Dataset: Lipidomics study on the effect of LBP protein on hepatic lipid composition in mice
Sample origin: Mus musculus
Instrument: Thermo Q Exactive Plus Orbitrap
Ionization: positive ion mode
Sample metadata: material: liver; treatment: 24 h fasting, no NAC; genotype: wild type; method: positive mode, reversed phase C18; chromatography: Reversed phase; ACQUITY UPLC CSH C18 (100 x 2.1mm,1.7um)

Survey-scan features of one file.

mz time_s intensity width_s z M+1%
1006.8783 978 1.2e7 3 1 77
230.6998 978 1.2e7 3 - -
230.9505 978 7.3e6 3 - -
927.7409 978 5.7e6 4 1 61
649.5194 978 4.8e6 3 - -
1777.5207 978 4.6e6 2 - -
1751.5010 978 4.1e6 3 1 112
992.8619 979 1.0e7 4 1 65
623.5033 979 7.0e6 4 1 44
224.1890 979 6.5e6 6 - -
551.5028 979 4.8e6 3 - -
946.7825 979 4.6e6 14 - -
237.4479 979 3.3e6 6 - -
905.7554 980 7.4e6 4 - -
237.1969 980 4.0e6 8 - -
872.6895 981 9.8e6 7 - -
211.6857 981 2.6e6 8 - -
574.4897 982 3.4e6 6 - -
844.7369 983 3.4e6 8 - -
215.1892 984 6.0e6 3 - -
237.7002 985 8.9e6 8 - -
651.5340 985 8.4e6 4 - -
930.7570 985 6.4e6 9 - -
237.9514 985 4.9e6 8 - -
1034.9106 985 4.6e6 7 - -
221.6930 985 4.5e6 4 - -
963.8172 985 3.6e6 14 - -
955.7726 985 3.4e6 5 - -
237.7075 985 3.1e6 5 - -
221.9441 985 2.8e6 4 - -
1008.8950 986 1.3e7 8 1 81
994.8775 986 1.1e7 8 1 70
907.7733 986 9.1e6 5 1 59
231.4546 986 8.1e6 9 - -
925.8896 986 4.8e6 4 - -
966.8375 986 4.6e6 7 - -
894.7526 986 4.4e6 13 - -
589.5182 986 4.1e6 4 - -
1020.8954 986 3.8e6 7 - -
231.2038 987 1.2e7 8 - -
625.5189 987 1.1e7 6 - -
884.8423 987 3.7e6 6 - -
968.8624 988 1.4e7 6 1 65
903.7389 988 1.2e7 6 1 48
929.7542 988 9.0e6 9 - -
1779.5370 988 5.8e6 4 1 111
965.8253 988 3.6e6 10 - -
1002.8431 989 6.9e6 7 1 68
910.8561 989 6.7e6 4 - -
962.8144 989 4.8e6 11 - -
212.1952 991 1.0e7 5 - -
918.8474 991 9.6e6 6 - -
212.4458 991 6.2e6 8 - -
875.3154 993 3.5e6 6 - -
874.3165 995 6.3e6 8 3 184
857.7598 996 1.3e7 12 1 64
551.5020 996 1.0e7 8 1 35
984.8958 997 1.3e7 18 1 90
901.3121 997 3.5e6 6 - -
225.4540 997 1.1e7 7 - -
970.8803 997 1.1e7 17 1 76
883.7706 997 1.0e7 4 1 56
1784.5706 998 7.3e6 7 - -
599.5032 998 7.2e6 4 - -
905.7537 999 9.4e6 14 1 48
1002.8497 1001 6.2e6 8 1 63
939.8189 1001 5.2e6 13 - -
231.7002 1003 1.2e7 4 - -
231.9511 1003 8.1e6 5 - -
231.7074 1003 5.8e6 8 - -
1720.5322 1003 5.1e6 5 1 64
627.5345 1003 4.8e6 13 - -
238.2043 1003 4.7e6 6 - -
231.9582 1003 3.8e6 10 - -
238.4556 1003 3.4e6 6 - -
919.8506 1003 3.0e6 10 - -
238.4618 1003 2.6e6 6 - -
369.3508 1004 1.2e7 4 - -
215.6932 1004 3.3e6 5 - -
215.9444 1004 2.7e6 4 - -
222.1966 1005 9.5e6 4 - -
973.8964 1005 7.4e6 7 - -
589.5187 1005 7.3e6 6 1 44
1745.5466 1005 7.0e6 4 1 74
893.7525 1005 5.9e6 6 - -
222.4476 1005 5.8e6 5 - -
222.2032 1005 4.8e6 6 - -
1772.5663 1005 3.6e6 4 - -
919.8447 1005 2.8e6 7 - -
886.8557 1006 1.1e7 5 - -
912.8703 1006 7.3e6 3 - -
1022.9115 1006 3.1e6 6 - -
1037.9301 1006 2.3e6 6 - -
1010.9113 1007 1.4e7 4 1 91
940.8286 1007 1.2e7 6 1 76
931.7725 1007 1.0e7 9 1 52
1004.8639 1007 8.7e6 7 1 65
957.7850 1007 3.3e6 6 1 85
996.8934 1008 1.2e7 4 - -
957.8613 1008 6.1e6 7 - -
964.8326 1008 4.7e6 9 1 71
968.8522 1008 3.6e6 7 - -
847.7564 1009 9.6e6 9 - -
877.2770 1010 5.6e6 7 1 56
219.9492 1010 2.3e6 9 - -
1683.5350 1011 1.2e7 5 1 123
212.6925 1011 9.1e6 5 - -
212.6989 1011 6.2e6 5 - -
212.9435 1011 5.8e6 5 - -
212.9496 1011 4.0e6 9 - -
860.7755 1012 6.9e6 4 1 51
897.7287 1012 2.4e6 17 - -
629.5503 1013 5.2e6 5 - -
232.2038 1013 3.1e6 20 - -
225.9507 1014 1.4e7 9 - -
761.7371 1014 1.1e7 5 - -
752.7491 1014 9.6e6 4 1 61
225.9580 1014 9.5e6 8 - -
580.5355 1014 6.3e6 6 - -
606.5536 1014 5.0e6 3 - -
885.7898 1014 4.7e6 8 - -
1765.5962 1014 4.5e6 6 - -
972.8926 1015 1.2e7 13 - -
907.7723 1015 8.6e6 14 - -
735.7214 1015 7.2e6 4 1 65
1787.5961 1015 3.1e6 6 1 139
301.2221 1016 4.5e6 15 - -
1734.5541 1016 2.4e6 7 - -
941.8322 1017 5.6e6 4 - -
1012.9282 1017 3.9e6 6 - -
998.9081 1017 2.8e6 9 - -
301.2294 1018 1.1e7 14 - -
908.7735 1018 5.0e6 12 - -
1004.8607 1018 3.4e6 5 - -
759.5699 1018 1.8e6 8 - -
218.6930 1019 1.8e6 10 - -
923.7860 1020 1.3e7 11 - -
948.8015 1020 6.4e6 10 - -
921.7710 1020 6.4e6 12 - -
950.8151 1020 6.0e6 12 - -
591.5338 1020 5.7e6 4 - -
1723.5609 1020 3.9e6 3 1 98
947.7878 1020 3.5e6 7 - -
222.7070 1020 2.8e6 5 - -
617.5497 1020 2.4e6 5 - -
944.7692 1020 2.0e6 6 - -
985.8965 1020 1.7e6 8 - -
222.9516 1020 1.7e6 5 - -
210.0790 1020 1.6e6 17 - -
838.7850 1022 1.2e7 4 1 62
895.7670 1022 6.1e6 7 - -
1006.8765 1022 5.9e6 10 1 76
1750.5826 1022 4.6e6 4 1 87
222.7003 1022 3.6e6 5 - -
969.8627 1022 3.0e6 17 1 79
274.2733 1022 2.8e6 83 - -
834.7891 1023 1.2e7 4 1 62
944.8601 1023 1.2e7 8 - -
987.9118 1023 1.0e7 17 - -
210.1331 1023 1.7e6 14 - -
884.8050 1024 5.8e6 5 1 72
1150.9918 1024 5.6e6 6 1 81
1177.0079 1024 3.7e6 5 1 69
968.8595 1024 2.7e6 12 - -
888.8717 1024 1.1e7 5 1 57
1124.9791 1024 6.2e6 8 1 76
1098.9620 1024 4.3e6 11 - -
933.7843 1024 3.4e6 10 - -
855.7383 1024 3.4e6 13 1 73
880.7439 1024 2.8e6 5 - -
959.8001 1024 1.7e6 7 - -
823.7572 1024 1.1e6 5 - -
910.8218 1025 1.1e7 6 1 73
936.8388 1025 9.0e6 5 1 68
914.8894 1025 4.9e6 5 1 54
663.4534 1025 3.0e6 204 1 42
935.8010 1026 6.1e6 6 - -
680.4806 1026 1.1e6 5 - -
912.8337 1027 1.0e7 6 1 73
631.5657 1027 1.0e7 5 1 47
1014.9412 1027 7.1e6 10 1 74
1000.9269 1027 6.0e6 8 1 71
232.7080 1027 4.9e6 7 - -
232.9589 1027 3.3e6 6 - -
232.7153 1027 2.9e6 5 - -
883.7696 1028 1.1e7 11 1 53
219.7073 1028 1.1e7 5 2 18
226.4549 1028 1.0e7 6 - -
219.9512 1028 1.0e7 5 - -
226.2113 1028 9.6e6 4 - -
226.4620 1028 6.4e6 4 - -
219.9580 1028 5.7e6 6 - -
1791.6271 1028 5.6e6 3 1 81
1714.5871 1028 5.3e6 4 - -
905.7491 1028 4.3e6 5 - -
1764.5997 1028 4.0e6 5 - -
1203.0237 1028 1.4e6 13 - -
899.7412 1028 1.3e6 13 - -
228.1046 1028 1.2e6 12 - -
937.8945 1029 3.2e6 5 - -
806.7943 1031 8.2e6 5 1 62
789.7665 1031 4.1e6 6 - -
922.8755 1031 3.6e6 6 - -
936.8018 1031 2.2e6 7 - -
1074.9614 1031 1.8e6 9 - -
763.7518 1031 1.3e7 4 1 61
1016.9469 1031 2.4e6 8 - -
1006.8777 1032 6.7e6 4 - -
1032.8930 1032 1.3e6 9 - -
1040.9555 1032 9.8e5 10 - -
847.7558 1034 1.3e7 4 - -
760.5817 1034 1.2e7 6 1 43
927.8170 1034 9.8e6 33 - -
786.5987 1034 9.7e6 5 1 45
810.5993 1034 9.6e6 5 - -
844.7376 1034 7.9e6 4 1 50
768.5515 1034 7.5e6 4 1 42
944.7694 1034 6.5e6 4 - -
636.5556 1034 5.5e6 6 1 47
868.7373 1034 5.4e6 4 1 73
764.5202 1034 5.3e6 3 1 42
834.5986 1034 5.2e6 6 1 41
634.5398 1034 4.9e6 4 1 39
918.7537 1034 3.7e6 4 - -
792.5513 1034 3.3e6 3 - -
821.7404 1034 2.3e6 5 - -
823.7563 1034 1.7e6 38 - -
218.9439 1034 1.4e6 19 - -
611.5436 1034 1.3e6 10 - -
218.4402 1034 1.2e6 9 - -
680.4797 1034 1.2e6 7 - -
358.3671 1034 1.2e6 118 - -
269.2258 1034 1.1e6 8 - -
815.6963 1034 1.0e6 8 - -
977.8342 1034 9.1e5 32 - -
219.4538 1034 8.6e5 21 - -
302.3049 1034 6.6e5 33 - -
1153.0082 1034 8.9e6 9 1 88
1179.0240 1034 4.4e6 10 1 103
563.5381 1036 9.9e6 5 1 41
1126.9923 1036 8.4e6 11 1 79
970.8753 1036 4.5e6 8 1 63
845.7929 1036 1.7e6 6 - -
1178.0101 1036 1.6e6 9 - -
1034.9084 1036 1.5e6 8 1 83
229.7087 1036 6.7e5 5 - -
866.8139 1037 9.1e6 5 1 57
810.7891 1037 8.5e6 3 1 56
537.5230 1037 5.6e6 5 - -
1100.9767 1037 4.2e6 11 1 70
589.5546 1037 3.5e6 6 1 51
591.5704 1037 2.8e6 5 1 41
893.7881 1037 9.0e5 7 - -
1008.8926 1038 4.8e6 13 1 76
565.5536 1038 3.7e6 6 1 40
990.8834 1039 2.0e6 7 1 68
1471.0283 1039 1.2e6 27 - -
1206.0420 1039 9.5e5 12 - -
996.8919 1039 8.1e5 13 - -
964.8673 1040 8.9e6 5 1 81
806.5675 1040 4.7e6 5 - -
938.8531 1041 1.1e7 6 1 82
1102.9928 1041 5.6e6 7 1 76
806.7943 1041 3.7e6 10 1 58
1028.9548 1041 2.5e6 7 1 74
1467.0027 1041 1.5e6 55 1 98
914.8521 1043 1.1e7 13 1 65
1016.9560 1043 6.3e6 6 1 81
1002.9409 1043 4.0e6 6 1 76
937.8162 1043 3.1e6 7 - -
633.5805 1043 2.6e6 5 - -
233.2121 1043 2.3e6 6 - -
1042.9713 1043 2.2e6 6 1 85
233.4629 1043 1.4e6 6 - -
963.8329 1043 1.2e6 8 - -
1076.9768 1043 1.2e6 6 1 81
233.2191 1043 9.3e5 6 - -
1054.9718 1043 7.9e5 7 - -
1068.9860 1043 7.6e5 7 1 96
989.8479 1043 6.2e5 7 - -
275.2769 1043 5.3e5 25 - -
990.9395 1044 1.2e7 5 1 67
1155.0236 1044 1.2e7 7 1 90
964.9209 1044 8.7e6 5 1 59
976.9248 1044 8.0e6 5 1 84
1181.0383 1044 5.3e6 8 1 93
950.9049 1044 5.3e6 6 1 85
607.5656 1044 3.9e6 5 - -
1010.9076 1044 3.6e6 16 - -
911.7995 1044 3.4e6 6 1 76
226.7081 1044 3.0e6 5 - -
226.9590 1044 2.0e6 5 - -
220.2039 1044 1.6e6 6 - -
383.3299 1044 1.2e6 198 - -
1239.1146 1044 1.0e6 6 1 88
1213.1010 1044 9.5e5 9 1 104
1129.0081 1045 9.4e6 10 1 81
885.7818 1045 2.9e6 7 1 85
1159.9781 1045 1.3e6 9 1 71
1207.0537 1045 8.5e5 12 1 90
897.8214 1045 6.1e5 14 - -
940.8665 1046 9.0e6 11 1 61
369.3507 1046 4.5e6 5 1 21
808.8092 1046 2.2e6 5 - -
791.7838 1046 1.7e6 5 - -
1133.9614 1046 1.3e6 8 1 72
1364.2368 1046 1.1e6 5 - -
1452.9926 1046 6.1e5 26 - -
858.8259 1047 3.8e6 6 1 53
1036.9241 1047 1.6e6 10 - -
832.8105 1049 5.7e6 5 1 64
889.8015 1049 1.6e6 19 - -
863.7881 1049 1.2e6 72 - -
998.9086 1049 9.1e5 9 - -
895.7119 1049 8.8e5 39 - -
920.8597 1050 8.8e6 7 - -
942.8863 1050 6.5e6 11 1 79
972.8921 1050 3.7e6 7 1 70
563.5389 1050 2.2e6 6 1 49
922.8648 1050 2.0e6 11 - -
855.7393 1050 1.8e6 41 1 72
1348.2418 1050 6.7e5 25 - -
565.5542 1051 1.3e7 5 1 36
591.5705 1051 8.9e6 5 1 41
619.6021 1051 2.7e6 6 1 43
847.8101 1051 2.6e6 5 - -
869.7914 1051 1.8e6 5 - -
537.5234 1051 1.7e6 5 - -
895.8473 1051 1.4e6 4 - -
1470.0199 1051 1.4e6 48 - -
899.8379 1051 1.1e6 5 - -
1037.9286 1051 1.1e6 10 - -
1105.0089 1052 4.4e6 5 1 89
593.5861 1052 4.2e6 5 1 39
1011.9117 1052 2.6e6 15 - -
617.5866 1052 1.9e6 6 1 55
895.8062 1052 1.8e6 5 - -
846.8231 1052 1.6e6 6 - -
589.5550 1052 1.6e6 5 - -
1018.9158 1052 1.1e6 5 - -
885.8432 1052 8.5e5 10 - -
1451.9891 1052 6.3e5 34 - -
1449.9742 1052 5.5e5 39 - -
1131.0246 1054 7.8e6 7 1 75
1157.0403 1054 7.1e6 6 1 72
992.9015 1054 4.3e6 5 1 69
912.8500 1054 3.1e6 4 1 43
1183.0538 1054 3.1e6 9 1 69
999.9139 1054 1.2e6 6 - -
1280.1835 1054 1.0e6 7 - -
1135.9805 1054 9.5e5 5 - -
1161.9970 1054 8.7e5 6 1 78
1209.0670 1054 8.3e5 14 - -
1241.1325 1054 8.2e5 5 - -
1215.1180 1054 6.0e5 5 - -
820.8093 1054 5.7e5 5 - -
1279.1774 1054 5.6e5 13 - -
1012.9247 1055 5.2e6 10 1 63
966.8882 1055 4.9e6 5 1 76
886.8356 1055 2.7e6 5 - -
1032.9882 1055 2.0e6 6 - -
1007.9737 1055 1.1e6 5 - -
991.8614 1055 6.5e5 6 - -
834.8259 1056 5.4e6 5 1 56
906.7585 1056 9.2e5 35 - -
965.8483 1056 8.1e5 7 - -
607.5659 1057 1.7e6 5 - -
892.8251 1057 1.7e6 6 - -
914.8144 1057 1.5e6 10 1 86
992.9553 1057 1.5e6 6 - -
313.2729 1057 1.4e6 201 - -
1039.9429 1057 9.3e5 13 - -
893.6975 1057 6.9e5 25 - -
806.5685 1058 1.3e7 5 1 51
782.5680 1058 1.3e7 5 1 48
946.7838 1058 1.2e7 5 1 62
948.7990 1058 1.1e7 6 1 66
760.5826 1058 9.0e6 5 1 43
844.7379 1058 8.5e6 5 1 62
950.8140 1058 7.5e6 8 1 60
786.5990 1058 7.5e6 5 1 49
868.7388 1058 6.8e6 5 1 59
810.5996 1058 6.6e6 5 1 51
944.7708 1058 6.5e6 5 1 69
768.5527 1058 5.7e6 5 1 47
879.7379 1058 5.2e6 33 1 64
764.5225 1058 4.7e6 5 1 48
918.7544 1058 4.2e6 5 1 63
820.7368 1058 4.1e6 7 - -
904.7493 1058 3.9e6 5 - -
834.5996 1058 3.8e6 5 1 44
599.5027 1058 3.7e6 48 1 37
877.7228 1058 3.5e6 32 - -
903.7418 1058 3.5e6 5 - -
792.5518 1058 3.3e6 5 1 39
610.5399 1058 3.1e6 195 - -
822.7525 1058 3.0e6 23 - -
860.7695 1058 2.8e6 10 - -
862.7841 1058 2.6e6 46 - -
218.6928 1058 2.6e6 8 - -
